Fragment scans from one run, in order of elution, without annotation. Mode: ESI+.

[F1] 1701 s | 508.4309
254.2213 2
270.2638 100
271.2928 2
434.2937 2
489.4771 2
490.4614 16
491.4537 36

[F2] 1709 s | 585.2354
211.1331 22
339.9627 15
566.4023 2
568.1191 100
568.8344 3

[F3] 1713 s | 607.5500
135.0477 8
137.0389 7
183.9926 14
247.1643 14
248.1920 17
249.2000 11
265.2019 76
266.1985 87
267.2016 54
268.2088 32
269.2244 8
321.2237 13
322.2293 20
323.2342 8
532.5284 22
533.5035 13
551.3411 34
589.4374 100

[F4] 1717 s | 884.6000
183.9820 21
282.9865 24
508.4859 12
603.6558 7
605.6150 8
623.5625 7
624.5367 35
625.6083 26
627.6058 6
699.4562 7
743.7358 8
824.6236 8
830.5566 7
848.7176 13
849.7425 7
856.7301 13
866.5936 100
867.6247 12

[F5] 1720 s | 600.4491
203.0928 4
239.2327 3
263.1861 4
269.2272 6
270.1744 8
311.2936 3
313.2401 100
314.2281 63
316.2493 5
344.3296 3
488.2528 5
499.3179 4
543.3769 21
544.3532 94
545.0299 5
565.3167 3
582.3576 36
583.3826 23

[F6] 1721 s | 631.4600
132.0814 8
265.2400 9
267.2273 9
271.2185 8
272.2708 9
273.3040 6
291.2417 13
293.2581 13
341.2972 80
342.2866 100
343.2869 32
345.2730 14
346.2711 18
347.2700 22
557.5547 9
575.4513 7
613.5214 14
614.4035 12

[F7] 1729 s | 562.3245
206.0965 33
208.2017 11
219.1534 9
224.1055 18
234.1476 9
252.1034 56
255.0938 20
270.2864 9
310.1662 8
311.1296 30
328.1356 67
329.1522 11
488.1486 8
503.3413 11
506.2521 82
516.3364 100
544.3841 52
545.4558 14

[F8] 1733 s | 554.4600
270.2343 1
282.1572 1
288.2764 1
298.2911 6
299.2850 6
300.2828 3
344.2404 1
413.3143 1
498.3855 3
534.5110 1
535.4993 7
536.4791 31
537.5410 2
554.4600 100

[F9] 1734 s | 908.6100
227.1334 26
255.1663 41
283.0006 19
287.1293 7
570.4543 12
626.5742 11
647.5869 10
648.5035 100
649.4759 11
650.5559 17
705.4385 7
761.5725 8
779.1538 7
872.6763 7
873.7269 7
879.7072 7
890.6302 44
891.6646 23

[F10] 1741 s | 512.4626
298.3103 11
316.3141 100
317.3250 4
456.2872 3

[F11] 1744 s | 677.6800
184.0062 24
184.9868 4
321.2650 3
322.2671 4
323.3612 2
338.3057 54
339.3100 100
340.3149 58
603.3855 5
617.3456 5
621.3582 12
659.4705 6
660.4677 8

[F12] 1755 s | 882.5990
184.0832 19
283.0554 21
544.3408 46
572.5387 14
599.5471 10
621.5399 24
622.4795 100
623.5564 25
627.6136 16
697.5961 12
724.1744 16
742.0692 8
795.4500 46
796.6512 10
822.6184 11
824.6633 11
864.4809 80
865.4443 29

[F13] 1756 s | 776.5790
184.0394 66
577.5678 12
591.5709 74
758.6141 100
759.6295 2

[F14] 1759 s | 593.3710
184.0976 6
265.2228 5
266.2743 4
267.2550 4
298.2418 23
299.2495 10
321.2396 4
459.2321 8
481.2729 6
519.3395 11
536.3442 9
537.2984 100
547.4299 29
557.3799 6
575.3779 70
576.4429 9
584.8711 12
585.5002 10

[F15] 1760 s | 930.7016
259.1622 9
286.9888 40
299.0294 18
485.0667 10
547.4055 10
609.3823 18
646.5294 10
659.4456 8
670.6216 12
688.5547 10
852.5624 8
854.6638 9
870.7553 8
874.7001 22
886.5538 8
903.7044 8
912.7831 100
913.7102 17

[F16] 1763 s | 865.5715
227.2657 7
481.2678 9
505.2778 7
511.4992 7
527.5055 7
605.6133 18
653.5524 8
654.6732 40
679.5677 8
680.5768 100
764.7296 7
767.6385 8
819.6758 12
821.7023 5
829.6309 11
830.7522 7
847.5970 85
848.6398 16

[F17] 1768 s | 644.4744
132.0647 100
191.1906 7
267.2284 9
285.2341 10
303.3074 7
341.3266 22
355.2983 8
359.3131 30
360.3395 10
557.3036 9
569.5571 6
585.4530 11
588.4538 8
608.3893 5
609.4777 7
625.6091 10
626.4995 31
627.4379 24

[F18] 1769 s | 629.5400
163.0766 2
175.0916 2
203.1423 2
267.2189 4
271.2112 8
289.2248 5
327.3159 2
341.2790 100
342.2870 26
343.2852 14
345.2466 20
555.5291 3
573.5218 3
611.4633 4

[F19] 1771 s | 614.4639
229.2317 6
269.2171 8
270.2184 11
271.2184 7
275.0648 24
287.1117 9
327.2473 28
328.2350 21
338.4106 15
481.2422 41
513.2162 10
540.2495 8
558.4394 38
579.3596 26
596.2573 73
597.3519 100
598.0995 6
605.7982 6

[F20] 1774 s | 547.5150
209.1767 2
210.1530 100
227.1683 32
505.3091 4
512.4945 4
529.5427 5
530.4799 78
531.2164 4

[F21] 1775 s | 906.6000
283.0779 24
522.2296 13
591.4114 10
624.5478 18
635.7057 18
645.5610 14
646.5767 100
650.5472 13
707.5748 11
721.3102 16
819.4631 21
821.5978 10
847.6740 16
850.7360 11
870.6789 15
888.6636 89
889.7998 35
896.3306 12

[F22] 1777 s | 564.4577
221.0655 2
265.1043 7
270.2417 83
316.2826 4
321.1747 2
332.2937 2
423.3760 3
508.3812 23
546.4383 25
547.3972 3
564.4510 100

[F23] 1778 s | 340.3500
97.0953 2
199.1563 3
213.1881 3
227.1775 3
241.2123 4
255.2263 5
265.2367 4
266.2085 3
269.2249 4
283.2252 5
284.1730 5
303.2982 3
304.2889 55
305.2866 27
321.2717 3
322.2968 100
323.2743 52
323.9383 2

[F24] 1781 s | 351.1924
121.0340 3
225.0561 9
239.0684 10
277.1460 2
281.1436 36
293.1621 2
295.1265 100
315.3181 2
333.1765 28
334.2378 3
335.1358 5
351.1966 99

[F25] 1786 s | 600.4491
269.2341 4
270.2495 10
288.2989 4
312.2933 3
313.2469 100
314.2536 65
341.3221 3
343.2773 3
344.3951 3
362.3894 4
367.4341 3
387.3419 3
513.3621 14
543.3387 5
544.3090 16
565.4828 3
582.4636 25
583.5291 18

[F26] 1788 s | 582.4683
295.1698 1
298.2740 24
299.2626 2
311.1630 1
316.2958 21
317.2836 1
342.2722 1
354.3225 1
372.2816 37
373.3026 24
374.2975 1
456.3157 2
526.3100 3
527.2869 1
564.4699 22
565.4507 3
582.4622 100

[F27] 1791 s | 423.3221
367.2444 100
395.2778 8
405.3282 22
408.2798 34

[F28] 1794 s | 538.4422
270.2487 2
298.2765 16
299.2485 2
397.3538 3
520.4389 100
521.4373 33
538.4498 70

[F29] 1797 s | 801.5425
184.0037 18
184.9708 2
203.0782 6
219.1248 100
560.3438 3
580.4144 5
581.4703 6
616.3342 5
620.4203 6
621.4286 6
728.3190 9
765.6051 3
782.6074 8
783.7152 27
784.5264 29
801.5378 2

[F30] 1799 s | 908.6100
282.9761 19
286.9963 10
570.4567 7
607.6135 5
625.8763 4
626.5094 14
628.4745 5
647.6724 20
648.5134 100
650.6332 14
652.6564 4
666.5444 6
748.5622 3
873.6662 4
876.4508 5
890.5364 37
891.5264 14
905.7190 5

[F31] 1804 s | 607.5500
265.1948 6
266.2051 8
267.1941 5
268.1851 3
298.2627 100
322.2232 2
337.1712 4
551.2960 14
552.3495 3
589.4437 4
590.4691 26

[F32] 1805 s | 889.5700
109.1014 4
138.1354 4
175.9548 4
184.0720 49
208.1147 4
283.0166 100
284.0204 28
285.0222 17
363.9313 4
385.2682 6
407.2559 5
411.2261 4
505.2267 15
506.2497 4
605.5456 4
607.5508 18
819.7898 5
848.4694 4

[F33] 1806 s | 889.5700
282.9470 31
284.0869 11
284.9851 7
487.2769 4
505.2026 30
603.4335 4
605.5906 5
606.5678 6
607.6646 19
627.6024 17
628.6759 25
629.5710 100
704.5494 5
829.6359 6
833.4533 3
860.6088 5
871.6080 30
872.6215 6

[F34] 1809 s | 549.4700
219.1058 20
220.1190 15
237.1555 3
255.2718 2
270.2306 100
271.2353 99
272.1544 2
305.1203 10
306.1469 8
313.2683 3
461.0353 2
475.4795 2
492.6754 3
493.3257 38
513.3879 2
531.4299 14
532.3655 5
541.0492 3

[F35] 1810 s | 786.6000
183.9756 100
184.7932 2
504.3603 2
522.3141 11
601.4963 29
629.6204 2
632.5864 5
645.5267 4
768.5416 50
769.5774 6

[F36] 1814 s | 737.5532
184.0173 100
185.1139 24
263.2211 25
475.3611 12
496.4442 17
497.4042 21
552.4830 9
596.5660 13
601.5276 17
639.5206 10
661.5506 15
663.5291 11
681.3669 32
691.5028 12
702.6077 12
707.6621 9
719.4849 73
720.5765 32

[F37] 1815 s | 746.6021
183.9824 100
184.8453 2
339.1849 3
364.2281 14
383.2166 5
592.6440 2
605.5229 10
728.5131 13
729.5123 2

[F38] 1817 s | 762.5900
184.0042 30
184.9841 5
563.5598 4
577.5236 100
578.1744 4
605.5591 3
621.5347 3
744.5928 88
745.3004 4

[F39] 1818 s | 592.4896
265.1633 3
298.2634 100
299.2265 9
321.1754 19
322.1707 2
536.3496 3
574.5060 44
575.4980 9

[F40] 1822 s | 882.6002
183.9899 10
283.0065 19
287.0353 4
600.6772 6
601.4661 5
621.5449 20
622.5290 100
623.5751 21
627.5286 4
752.4490 6
779.4373 6
784.7562 4
795.4758 27
796.5711 5
823.5303 5
846.6621 7
864.7186 45
865.6646 8

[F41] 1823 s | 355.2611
99.0486 8
187.0473 5
239.1742 97
243.1266 17
266.9775 81
267.9516 11
281.2615 8
284.3425 8
285.1766 16
296.9894 27
299.1590 100
311.2441 6
313.0950 11
319.2683 6
327.2448 11
337.2433 76
338.3009 18
339.0847 6

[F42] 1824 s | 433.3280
85.0928 27
99.0595 11
119.0278 6
127.0420 44
141.0465 60
148.9722 6
275.0562 100
289.0376 96
293.1121 21
307.1276 22
313.2994 5
320.9008 32
322.8804 22
363.1767 12
377.1835 44
397.3119 15
415.2919 45
416.2276 13

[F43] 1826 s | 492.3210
184.0376 2
210.0703 2
254.3018 3
270.3260 5
286.2406 27
288.2360 7
298.3492 2
419.2774 4
435.2742 5
436.2460 35
437.3154 6
456.4029 4
474.2973 29
475.3075 100
483.6893 2

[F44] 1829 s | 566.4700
265.1756 2
270.3179 6
271.2245 7
272.2318 5
295.1201 11
298.2548 78
299.2457 3
316.3515 17
356.2127 5
440.2860 4
510.3615 8
511.2721 5
528.3676 7
530.3047 9
531.3362 3
548.4691 100
549.4482 19

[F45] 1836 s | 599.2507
203.1071 3
225.1281 29
269.1646 5
313.2444 87
339.9690 15
542.3343 3
543.3065 12
580.5778 6
582.0613 100
582.7097 3

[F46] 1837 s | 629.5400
163.0770 2
175.0740 2
189.1114 2
201.0894 2
203.1215 3
267.2072 5
270.2073 2
271.1814 9
289.2242 6
327.2492 2
341.2864 100
342.2767 35
343.2874 18
345.2438 23
555.5460 3
573.4340 3
611.5064 5
629.5491 36

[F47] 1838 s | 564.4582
221.0822 2
254.2528 3
265.1043 9
270.2572 100
271.2574 2
321.1608 4
508.4212 58
528.3312 12
546.4510 25
547.3818 3

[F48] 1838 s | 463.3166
351.1925 100
407.2554 23

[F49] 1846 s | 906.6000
283.1104 21
299.2227 8
498.3663 7
522.3495 9
591.5791 8
606.4662 7
607.5322 13
624.6534 9
626.5874 11
646.6291 74
648.4547 8
685.6684 7
790.7003 7
863.5460 8
871.4490 9
882.5812 26
888.5837 100
889.7739 9

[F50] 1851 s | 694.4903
184.0166 19
185.0568 2
309.2967 3
337.2144 7
514.5184 5
532.6180 3
553.5121 2
562.5303 2
582.3540 7
607.3873 100
610.4231 2
620.4895 2
637.4194 4
638.3701 26
659.5624 2
666.4840 3
676.4435 20
677.5297 7

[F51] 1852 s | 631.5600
191.1693 3
265.1837 10
267.1957 6
273.1973 10
291.2058 10
293.2952 10
341.2560 100
342.2633 16
343.2546 8
345.2420 4
346.2513 5
347.2675 17
349.2741 5
557.5051 8
575.3928 7
613.3858 14
614.3467 6
631.5515 80

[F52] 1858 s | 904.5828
184.0592 12
286.9206 15
298.3129 23
299.1144 12
536.6071 19
592.6080 18
603.4667 20
605.6060 28
638.3549 13
819.5413 18
842.5510 16
844.4427 16
861.4076 22
868.5756 18
875.7918 14
886.6199 100
887.6216 43
904.5753 66

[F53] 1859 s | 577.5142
121.0541 2
123.0692 2
135.0280 3
137.1191 2
149.0636 3
151.0935 2
165.0973 2
237.1893 4
239.1910 16
247.1808 7
265.2052 30
267.2354 2
321.2505 10
341.2627 2
503.4765 7
521.3939 4
559.4339 4
577.5064 100

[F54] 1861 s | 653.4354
199.0773 9
201.0949 6
251.1559 7
259.0605 11
267.2456 6
341.2663 24
342.2685 6
365.2827 6
367.2689 12
369.3083 12
383.2971 6
515.3428 25
517.3096 22
533.3601 67
541.3545 7
597.3431 47
635.3807 100
636.3795 6

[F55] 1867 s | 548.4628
219.1309 20
270.2641 82
305.1673 10
376.3776 4
394.3975 32
492.3978 7
505.3344 3
530.4152 100
531.4799 3
548.4562 89

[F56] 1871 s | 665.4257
184.0719 28
185.0757 5
275.0807 3
331.1432 36
387.2048 100
423.1684 9
439.2002 6
441.1747 4
443.2673 36
479.2310 23
496.2689 2
497.2372 14
535.2937 23
553.3089 3
591.3554 25
647.4169 37
665.4269 5

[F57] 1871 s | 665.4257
443.2363 5
499.3900 4
553.2822 4
591.3436 11
609.3324 55
610.0255 2
647.4218 100
648.4247 2

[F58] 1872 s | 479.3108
109.0995 1
123.1163 1
193.8414 1
211.1096 1
222.1263 1
226.2506 2
228.2872 1
235.1667 1
236.1691 1
267.1719 1
287.1346 1
367.1058 23
367.1876 22
383.2694 1
415.0371 1
423.1684 23
423.2530 6
479.3115 100

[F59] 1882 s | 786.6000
184.0094 100
184.9288 4
504.3407 2
522.3571 3
601.5480 23
632.6364 5
645.5632 4
727.5088 6
768.6088 33
769.5197 4

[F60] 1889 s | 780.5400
184.0034 100
184.9707 23
186.0088 7
420.2859 5
509.4803 5
537.3878 8
593.4101 12
621.4283 16
622.4009 17
638.4296 5
639.5475 12
650.4262 11
666.4561 5
721.4706 7
734.5106 6
762.5683 18
763.5352 5
780.5453 5

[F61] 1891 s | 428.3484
185.0826 3
242.9377 10
270.3136 10
288.2438 58
298.3007 16
299.1064 59
309.2095 6
311.2737 7
316.2608 8
318.8610 15
340.9666 17
355.0409 100
372.2240 8
400.4114 4
409.4514 4
410.3673 27
411.2640 25
428.3528 26

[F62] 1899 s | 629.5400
163.1188 3
173.0820 2
175.0639 3
189.1085 3
203.1105 3
267.1826 5
269.1805 3
271.1883 9
289.1790 7
327.2263 3
341.2646 100
342.2515 39
343.2583 21
345.2291 26
555.4672 5
573.4011 4
611.3234 8
612.4872 2

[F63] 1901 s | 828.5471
184.0211 67
508.4389 3
627.5677 5
628.6072 11
629.5658 100
630.5434 2
643.5822 33
687.6346 3
688.5993 2
726.6138 2
730.6005 2
741.4381 3
768.5707 2
769.6068 3
809.6957 3
810.6141 29

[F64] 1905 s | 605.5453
135.0261 2
137.0555 2
149.0583 2
151.1652 2
165.1009 1
247.1913 7
249.1945 2
265.1849 33
266.2139 2
267.2040 13
321.2235 6
323.2549 1
325.3699 1
341.2473 3
531.4825 6
549.4893 3
587.5904 1
605.5522 100

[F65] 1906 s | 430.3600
98.9834 42
149.0440 5
159.1012 5
171.1360 11
177.0883 4
187.0752 3
188.0768 4
245.1434 3
271.2790 5
298.3080 24
311.2920 100
312.6892 3
316.3197 6
328.2689 3
360.0223 5
366.3701 6
397.7909 3
397.8176 3

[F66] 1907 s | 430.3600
244.1489 11
245.1775 8
298.2993 16
299.2769 16
300.1617 52
301.1191 60
311.2672 60
318.8115 11
320.8795 22
341.9878 23
342.9888 8
355.3725 21
356.3469 66
357.1736 100
374.3424 9
412.2659 42
413.1841 46
430.3541 27

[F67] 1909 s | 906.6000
183.9586 12
283.1316 21
579.4447 9
645.6952 13
646.6428 85
648.7964 18
663.4984 8
753.6149 8
765.6439 9
805.5708 10
819.4598 11
821.7173 23
850.6062 9
870.8368 14
888.6006 100
889.4402 22
890.1609 9
891.8823 8

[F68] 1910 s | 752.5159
183.9997 100
184.9024 3
361.2052 3
364.2410 2
392.2642 9
496.4459 5
497.3367 11
498.3408 11
611.5125 4
693.4135 2
734.5318 10
735.4453 2

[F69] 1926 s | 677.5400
124.9982 4
184.0719 100
185.0754 28
186.0767 11

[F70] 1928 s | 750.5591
184.0061 21
364.2156 3
478.3165 12
496.3271 100
496.9974 3
691.4420 4
732.5107 8
750.5565 2

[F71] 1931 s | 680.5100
124.9989 3
184.0720 100
185.0756 28
186.0764 12

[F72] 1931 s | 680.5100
184.0250 100
185.0144 30
186.0346 15
500.4970 3
624.3954 17
662.4846 5

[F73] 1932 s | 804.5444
184.0092 28
605.5671 100
619.5707 12
786.5638 6

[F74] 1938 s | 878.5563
184.0026 100
518.5814 2
536.5839 16
550.3185 4
554.5958 3
568.4394 5
578.6047 3
579.5061 3
819.5370 2
860.6284 57
861.6052 2

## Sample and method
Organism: Homo sapiens
Instrument: LTQ Orbitrap Velos
Preparation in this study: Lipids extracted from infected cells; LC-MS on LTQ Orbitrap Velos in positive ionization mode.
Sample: method: lipidomics, positive ionization, LTQ Orbitrap Velos; material: cells; strain: 2B4; dose: MOI 5; treatment: mock infection; time: 36 h post-infection
Title: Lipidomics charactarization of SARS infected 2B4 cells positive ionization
